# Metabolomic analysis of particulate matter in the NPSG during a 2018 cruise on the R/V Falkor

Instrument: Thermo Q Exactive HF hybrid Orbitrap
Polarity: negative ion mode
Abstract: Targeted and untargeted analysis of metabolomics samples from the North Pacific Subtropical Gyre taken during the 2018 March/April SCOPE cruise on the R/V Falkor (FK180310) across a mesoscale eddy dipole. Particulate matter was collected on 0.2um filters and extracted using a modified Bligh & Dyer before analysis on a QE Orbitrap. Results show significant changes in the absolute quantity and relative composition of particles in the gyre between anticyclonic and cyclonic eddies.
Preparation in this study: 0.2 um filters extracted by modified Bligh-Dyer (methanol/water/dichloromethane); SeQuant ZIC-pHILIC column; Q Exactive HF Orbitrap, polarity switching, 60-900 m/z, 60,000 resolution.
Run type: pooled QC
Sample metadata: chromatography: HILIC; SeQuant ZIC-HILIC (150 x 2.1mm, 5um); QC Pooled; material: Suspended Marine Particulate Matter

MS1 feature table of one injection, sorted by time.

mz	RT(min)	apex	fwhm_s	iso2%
227.092	4.54	1.5e5	26	-
60.979	4.55	1.9e5	11	-
60.957	4.57	2.6e5	9	-
105.935	4.57	9.8e4	7	-
92.024	4.60	5.3e5	12	-
82.029	4.60	4.6e5	5	-
130.040	4.60	4.0e5	13	-
134.035	4.60	3.7e5	14	-
136.051	4.60	3.5e5	17	-
148.051	4.60	3.1e5	12	-
107.024	4.60	2.6e5	26	-
110.035	4.60	2.4e5	13	-
162.066	4.60	2.0e5	8	-
185.118	4.60	1.7e5	8	-
124.998	4.60	1.6e5	67	-
161.045	4.60	1.4e5	13	-
345.156	4.60	1.3e5	37	-
97.040	4.60	1.3e5	9	-
146.965	4.61	3.8e5	10	-
205.160	4.61	1.4e5	15	-
239.140	4.61	9.8e4	17	-
60.016	4.63	1.5e5	29	-
150.055	4.63	1.1e5	26	-
153.091	4.63	1.0e5	13	-
61.009	4.64	1.6e5	14	-
200.173	4.64	1.2e5	7	-
165.019	4.64	1.1e5	7	-
158.008	4.66	1.4e5	24	-
96.008	4.66	1.2e5	31	-
325.185	4.68	1.1e5	10	-
141.966	4.69	7.8e4	6	-
311.169	4.71	1.6e5	77	-
299.150	4.71	1.4e5	4	-
216.096	4.71	7.9e4	5	-
82.029	4.72	4.9e5	14	-
65.013	4.72	4.6e5	5	-
68.013	4.72	4.0e5	21	-
65.997	4.72	2.7e5	31	-
184.967	4.72	1.2e5	5	-
60.974	4.74	1.7e5	11	-
319.140	4.74	1.2e5	25	-
123.044	4.74	1.0e5	14	-
138.066	4.77	1.7e5	26	-
336.328	4.77	1.7e5	15	-
111.055	4.77	1.6e5	15	-
312.902	4.77	1.6e5	30	-
72.008	4.77	1.2e5	11	-
215.837	4.77	9.9e4	9	-
403.198	4.77	9.7e4	6	-
60.957	4.78	2.4e5	6	-
375.203	4.78	1.9e5	30	-
200.173	4.80	1.1e5	13	-
334.897	4.80	1.0e5	5	-
136.076	4.81	2.5e5	57	-
199.134	4.81	1.6e5	21	-
74.024	4.81	1.1e5	11	-
142.962	4.81	1.0e5	9	-
301.166	4.86	1.0e5	11	-
285.135	4.87	1.0e5	5	-
130.040	4.89	4.4e5	5	-
157.051	4.89	4.1e5	4	-
105.045	4.89	4.1e5	9	-
118.040	4.89	3.5e5	9	-
131.035	4.89	3.4e5	5	-
133.051	4.89	2.9e5	3	-
186.078	4.89	1.9e5	7	-
122.035	4.89	1.9e5	5	-
347.172	4.90	2.3e5	22	-
329.161	4.90	2.0e5	30	-
61.009	4.90	1.6e5	13	-
60.974	4.90	1.4e5	22	-
139.076	4.90	1.3e5	8	-
125.035	4.90	1.1e5	15	-
227.446	4.92	2.1e5	58	-
144.975	4.92	1.4e5	53	-
205.160	4.92	1.1e5	12	-
61.036	4.95	2.5e5	69	-
103.039	4.95	1.9e5	5	-
389.218	4.95	1.1e5	8	-
122.060	4.96	1.3e5	12	-
389.183	4.98	1.4e5	25	-
100.039	4.98	1.3e5	13	-
61.005	4.98	1.2e5	17	-
60.016	4.98	1.2e5	10	-
61.001	4.99	5.1e5	10	-
129.091	4.99	2.6e5	161	-
299.114	5.01	1.4e5	12	-
357.192	5.02	1.3e5	16	-
77.968	5.02	9.5e4	5	-
61.027	5.04	2.4e5	21	-
111.044	5.04	1.2e5	4	-
331.177	5.06	1.6e5	37	-
261.099	5.06	1.3e5	76	-
349.187	5.06	1.1e5	14	-
91.029	5.07	4.6e5	7	-
65.013	5.07	3.6e5	7	-
148.051	5.07	2.7e5	12	-
92.024	5.07	2.6e5	8	-
163.062	5.07	2.5e5	10	-
136.051	5.07	2.3e5	12	-
65.997	5.07	2.1e5	11	-
122.035	5.07	2.0e5	9	-
111.055	5.07	1.8e5	7	-
301.130	5.07	1.5e5	24	-
162.067	5.07	1.5e5	11	-
186.078	5.07	1.5e5	10	-
319.140	5.07	1.2e5	17	-
205.108	5.07	1.2e5	8	-
290.133	5.07	1.0e5	13	-
144.056	5.07	9.5e4	15	-
134.035	5.09	2.3e5	8	-
114.019	5.09	1.5e5	13	-
562.875	5.09	1.2e5	30	-
200.174	5.10	1.4e5	16	-
203.056	5.10	1.2e5	7	-
125.060	5.12	1.3e5	33	-
405.214	5.12	1.3e5	26	-
130.040	5.13	1.9e5	9	-
373.187	5.13	1.7e5	155	-
277.166	5.13	1.4e5	16	-
249.098	5.13	1.2e5	21	-
287.150	5.13	1.0e5	18	-
189.113	5.13	9.2e4	24	-
257.103	5.15	2.4e5	55	-
118.040	5.15	2.0e5	13	-
299.151	5.15	1.6e5	59	-
166.050	5.15	1.3e5	14	-
61.009	5.16	2.2e5	14	-
261.135	5.16	1.2e5	39	-
167.071	5.16	1.1e5	16	-
431.230	5.16	9.5e4	8	-
403.198	5.18	1.0e5	19	-
157.015	5.19	1.5e5	64	-
130.086	5.19	1.3e5	18	-
227.447	5.21	2.0e5	72	-
389.183	5.21	1.4e5	5	-
336.328	5.21	1.3e5	21	-
294.904	5.21	1.2e5	12	-
100.039	5.21	9.7e4	14	-
121.065	5.22	8.7e4	8	-
61.009	5.25	1.5e5	10	-
225.113	5.25	1.3e5	15	-
315.182	5.25	9.1e4	12	-
154.086	5.25	9.0e4	6	-
138.019	5.27	9.8e4	11	-
449.240	5.27	9.8e4	11	-
127.075	5.27	9.7e4	10	-
243.088	5.28	1.8e5	81	-
119.034	5.28	1.7e5	30	-
151.039	5.28	1.2e5	6	-
144.975	5.28	1.1e5	7	-
60.974	5.30	1.9e5	22	-
227.202	5.30	1.8e5	72	-
349.188	5.31	1.1e5	5	-
61.027	5.33	2.9e5	8	-
137.940	5.33	1.8e5	26	-
191.092	5.33	1.5e5	15	-
312.902	5.33	1.1e5	8	-
185.118	5.33	1.1e5	28	-
243.160	5.33	8.5e4	7	-
147.066	5.36	2.2e5	18	-
118.040	5.36	2.0e5	13	-
61.009	5.36	1.9e5	4	-
363.167	5.36	1.7e5	29	-
146.072	5.36	1.1e5	6	-
359.172	5.36	1.0e5	10	-
60.979	5.37	1.6e5	12	-
78.918	5.37	1.2e5	23	-
139.076	5.37	1.1e5	24	-
214.153	5.37	8.4e4	4	-
111.044	5.39	1.6e5	50	-
122.060	5.39	1.2e5	9	-
61.017	5.40	5.4e5	8	-
61.027	5.42	2.6e5	12	-
199.097	5.42	1.7e5	26	-
213.113	5.42	1.1e5	6	-
287.151	5.42	9.8e4	16	-
229.072	5.42	9.3e4	6	-
319.140	5.44	9.4e4	7	-
389.183	5.45	1.3e5	33	-
121.065	5.45	8.8e4	9	-
271.119	5.47	2.8e5	44	-
285.135	5.47	1.3e5	28	-
336.328	5.47	9.2e4	7	-
219.124	5.48	2.8e5	117	-
158.008	5.48	1.2e5	6	-
189.113	5.48	1.0e5	9	-
283.119	5.48	9.9e4	21	-
77.968	5.48	7.6e4	6	-
275.114	5.50	3.2e5	155	-
65.997	5.50	2.8e5	33	-
72.008	5.50	1.3e5	18	-
82.040	5.51	4.1e5	6	-
260.122	5.51	1.1e5	11	-
255.088	5.51	7.8e4	12	-
61.002	5.53	6.3e5	5	-
92.024	5.53	3.6e5	5	-
60.957	5.53	2.7e5	25	-
186.078	5.53	2.0e5	9	-
122.035	5.53	1.9e5	17	-
293.125	5.53	1.4e5	43	-
144.056	5.53	1.2e5	8	-
105.935	5.53	9.7e4	15	-
198.078	5.53	9.3e4	7	-
150.055	5.54	1.4e5	52	-
144.975	5.54	1.3e5	16	-
108.019	5.54	1.3e5	8	-
100.039	5.54	9.6e4	11	-
294.904	5.54	8.2e4	9	-
213.113	5.54	7.6e4	5	-
135.970	5.56	5.5e5	298	-
245.140	5.56	1.7e5	64	-
329.161	5.56	1.5e5	17	-
87.008	5.57	5.6e5	164	-
449.240	5.57	1.4e5	11	-
225.113	5.57	1.4e5	33	-
137.940	5.57	1.1e5	13	-
123.044	5.57	1.1e5	21	-
274.138	5.57	9.2e4	6	-
155.071	5.59	2.4e5	40	-
60.980	5.59	1.6e5	6	-
199.134	5.59	1.2e5	53	-
562.875	5.61	1.3e5	16	-
361.188	5.61	8.5e4	8	-
177.076	5.62	4.8e5	147	-
293.176	5.62	1.8e5	107	-
299.114	5.62	1.3e5	16	-
357.193	5.62	9.4e4	14	-
334.897	5.62	8.2e4	9	-
336.328	5.64	1.3e5	19	-
293.161	5.64	1.1e5	16	-
111.019	5.65	1.5e5	18	-
125.899	5.65	1.2e5	64	-
243.160	5.65	8.1e4	7	-
61.027	5.66	2.6e5	12	-
273.099	5.66	2.6e5	203	-
291.145	5.68	3.9e5	164	-
61.009	5.68	1.7e5	17	-
393.214	5.68	1.4e5	47	-
60.974	5.68	1.2e5	11	-
273.135	5.70	4.9e5	107	-
359.172	5.70	1.2e5	14	-
261.135	5.71	1.5e5	80	-
313.130	5.71	8.1e4	18	-
139.076	5.71	7.8e4	16	-
121.051	5.73	3.2e5	7	-
331.177	5.73	1.8e5	24	-
61.010	5.73	1.4e5	11	-
78.918	5.73	1.4e5	7	-
403.198	5.73	1.3e5	16	-
120.056	5.74	4.2e5	5	-
105.045	5.74	3.4e5	13	-
162.067	5.74	1.5e5	28	-
189.113	5.74	1.1e5	24	-
125.060	5.74	1.0e5	19	-
178.072	5.76	2.3e5	18	-
277.166	5.76	1.7e5	76	-
301.166	5.76	1.4e5	97	-
116.071	5.77	2.0e5	15	-
60.974	5.77	1.5e5	10	-
405.214	5.77	1.5e5	40	-
200.173	5.77	1.4e5	53	-
137.940	5.77	1.1e5	10	-
325.185	5.77	9.2e4	6	-
125.899	5.77	8.7e4	8	-
167.071	5.77	8.7e4	15	-
348.869	5.77	8.1e4	6	-
239.092	5.77	6.9e4	14	-
61.018	5.79	2.1e5	4	-
61.011	5.79	1.5e5	6	-
215.165	5.79	1.3e5	36	-
219.087	5.80	5.6e5	120	-
82.029	5.80	5.2e5	4	-
92.024	5.80	4.9e5	4	-
65.013	5.80	4.7e5	6	-
134.035	5.80	4.6e5	7	-
68.013	5.80	4.4e5	8	-
120.056	5.80	4.3e5	4	-
171.067	5.80	4.1e5	4	-
131.035	5.80	4.1e5	8	-
107.024	5.80	3.2e5	10	-
95.024	5.80	2.5e5	23	-
111.055	5.80	2.1e5	57	-
99.019	5.80	1.7e5	40	-
111.019	5.80	1.7e5	17	-
363.167	5.80	1.5e5	44	-
146.072	5.80	1.4e5	19	-
96.056	5.80	1.2e5	11	-
137.035	5.80	1.2e5	10	-
153.091	5.80	1.1e5	47	-
96.008	5.80	1.1e5	39	-
433.245	5.80	8.9e4	16	-
78.966	5.80	8.4e4	10	-
113.035	5.80	7.8e4	6	-
317.161	5.82	4.0e5	93	-
260.122	5.82	1.3e5	20	-
255.088	5.82	1.0e5	16	-
133.984	5.82	7.8e4	7	-
188.939	5.83	5.8e5	4	-
60.870	5.83	5.6e5	12	-
166.957	5.83	4.1e5	5	-
283.119	5.83	1.1e5	20	-
142.962	5.83	1.0e5	12	-
351.167	5.83	7.8e4	12	-
301.130	5.85	1.4e5	58	-
211.098	5.85	1.0e5	8	-
257.939	5.85	1.0e5	6	-
235.119	5.86	3.7e5	112	-
278.133	5.86	1.8e5	32	-
105.935	5.86	1.2e5	4	-
144.975	5.86	1.2e5	12	-
299.114	5.86	1.1e5	44	-
61.002	5.88	3.5e5	6	-
201.077	5.88	3.5e5	190	-
290.133	5.88	1.3e5	49	-
285.135	5.88	1.3e5	63	-
259.155	5.88	7.1e4	9	-
118.040	5.89	4.2e5	9	-
121.051	5.89	3.1e5	5	-
267.074	5.89	1.9e5	19	-
287.114	5.89	1.8e5	34	-
183.066	5.89	1.1e5	18	-
229.108	5.91	2.2e5	134	-
72.008	5.91	8.4e4	15	-
61.017	5.92	4.9e5	5	-
151.062	5.92	1.2e5	18	-
60.016	5.92	1.1e5	9	-
102.055	5.92	1.0e5	25	-
243.160	5.92	8.0e4	8	-
60.974	5.94	1.9e5	13	-
169.050	5.94	8.1e4	7	-
61.018	5.96	2.6e5	6	-
387.203	5.96	8.6e4	5	-
299.151	5.97	1.4e5	29	-
365.182	5.97	8.6e4	18	-
123.044	5.99	1.2e5	14	-
127.075	5.99	1.1e5	28	-
137.035	5.99	9.2e4	6	-
61.009	6.00	1.5e5	11	-
153.091	6.02	1.3e5	7	-
203.056	6.02	1.3e5	26	-
205.108	6.02	1.2e5	40	-
138.019	6.02	1.1e5	22	-
150.055	6.02	1.1e5	16	-
361.188	6.02	1.0e5	11	-
239.140	6.03	1.7e5	72	-
319.140	6.03	1.4e5	58	-
166.050	6.03	1.4e5	78	-
87.044	6.05	4.4e5	39	-
227.093	6.05	1.6e5	17	-
172.976	6.05	1.4e5	17	-
100.039	6.05	8.5e4	30	-
60.957	6.06	2.4e5	6	-
74.024	6.06	1.6e5	14	-
389.182	6.06	1.1e5	5	-
93.008	6.06	1.1e5	11	-
183.066	6.06	1.0e5	12	-
92.024	6.08	5.0e5	12	-
134.035	6.08	4.0e5	13	-
136.051	6.08	3.8e5	10	-
120.056	6.08	3.8e5	10	-
123.055	6.08	3.7e5	6	-
148.051	6.08	3.7e5	11	-
157.051	6.08	3.7e5	13	-
121.051	6.08	3.5e5	13	-
130.040	6.08	3.5e5	9	-
95.024	6.08	2.4e5	13	-
114.019	6.08	2.0e5	6	-
99.019	6.08	1.6e5	10	-
134.071	6.08	1.5e5	9	-
61.027	6.09	2.4e5	19	-
247.082	6.09	1.2e5	35	-
139.016	6.09	1.2e5	16	-
145.086	6.09	9.6e4	13	-
162.067	6.11	1.2e5	12	-
139.076	6.11	9.9e4	13	-
107.043	6.15	2.7e5	15	-
227.442	6.15	1.8e5	15	-
61.009	6.15	1.7e5	37	-
111.019	6.15	1.5e5	12	-
260.123	6.15	1.3e5	15	-
80.964	6.17	5.3e5	36	-
133.051	6.17	3.4e5	5	-
163.062	6.17	3.0e5	14	-
191.092	6.17	1.6e5	80	-
146.072	6.17	1.3e5	13	-
142.962	6.17	7.7e4	7	-
60.974	6.18	1.7e5	17	-
189.113	6.18	1.1e5	29	-
125.060	6.18	1.1e5	20	-
206.075	6.18	8.2e4	8	-
126.997	6.20	4.2e5	22	-
124.998	6.20	1.4e5	73	-
60.016	6.20	1.2e5	15	-
60.957	6.21	2.9e5	53	-
71.013	6.23	1.1e5	12	-
293.161	6.23	8.2e4	5	-
247.119	6.24	1.8e5	111	-
117.055	6.24	1.5e5	49	-
205.108	6.24	1.0e5	9	-
